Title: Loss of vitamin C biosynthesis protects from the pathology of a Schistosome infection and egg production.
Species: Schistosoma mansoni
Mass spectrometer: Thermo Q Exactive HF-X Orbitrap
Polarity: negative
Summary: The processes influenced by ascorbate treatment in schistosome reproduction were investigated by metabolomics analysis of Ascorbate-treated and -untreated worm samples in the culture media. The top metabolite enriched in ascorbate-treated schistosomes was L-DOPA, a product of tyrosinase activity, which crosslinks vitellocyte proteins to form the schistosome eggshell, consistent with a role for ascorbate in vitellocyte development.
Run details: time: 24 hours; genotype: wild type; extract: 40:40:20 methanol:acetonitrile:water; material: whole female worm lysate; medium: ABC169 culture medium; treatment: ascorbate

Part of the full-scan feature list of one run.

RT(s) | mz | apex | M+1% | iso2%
758 | 173.062 | 9.6e4 | - | -
759 | 165.057 | 2.3e5 | - | -
760 | 174.955 | 1.3e5 | - | -
760 | 155.037 | 8.4e4 | - | -
761 | 297.244 | 1.9e5 | - | -
763 | 172.958 | 1.8e6 | - | -
764 | 255.237 | 2.5e5 | - | -
766 | 165.016 | 2.3e5 | - | -
766 | 235.954 | 1.5e5 | - | -
766 | 194.856 | 1.0e5 | - | -
768 | 156.991 | 1.6e6 | - | -
768 | 119.011 | 1.3e5 | - | -
769 | 232.979 | 2.7e5 | - | -
769 | 165.015 | 2.3e5 | - | -
770 | 94.981 | 2.3e6 | - | -
770 | 311.169 | 2.1e5 | - | -
770 | 279.233 | 1.1e5 | - | -
771 | 99.009 | 1.9e5 | - | -
771 | 77.040 | 9.4e4 | - | -
772 | 121.039 | 9.5e4 | - | -
772 | 88.042 | 9.5e4 | - | -
774 | 101.061 | 1.7e6 | - | -
774 | 119.011 | 1.7e5 | - | -
774 | 194.909 | 1.5e5 | - | -
774 | 255.158 | 8.3e4 | - | -
775 | 255.237 | 1.8e5 | - | -
776 | 137.004 | 1.3e6 | - | -
776 | 101.024 | 1.0e6 | - | -
776 | 164.980 | 3.8e5 | - | -
776 | 121.005 | 1.0e5 | - | -
777 | 179.056 | 1.5e6 | - | -
777 | 145.098 | 9.2e5 | - | -
777 | 154.966 | 8.6e4 | - | -
778 | 225.417 | 9.1e4 | - | -
779 | 232.925 | 1.9e5 | - | -
779 | 173.958 | 1.9e5 | 19 | -
781 | 165.015 | 2.5e5 | - | -
782 | 156.991 | 1.8e6 | - | -
782 | 137.004 | 1.4e6 | - | -
782 | 165.059 | 4.7e5 | 10 | -
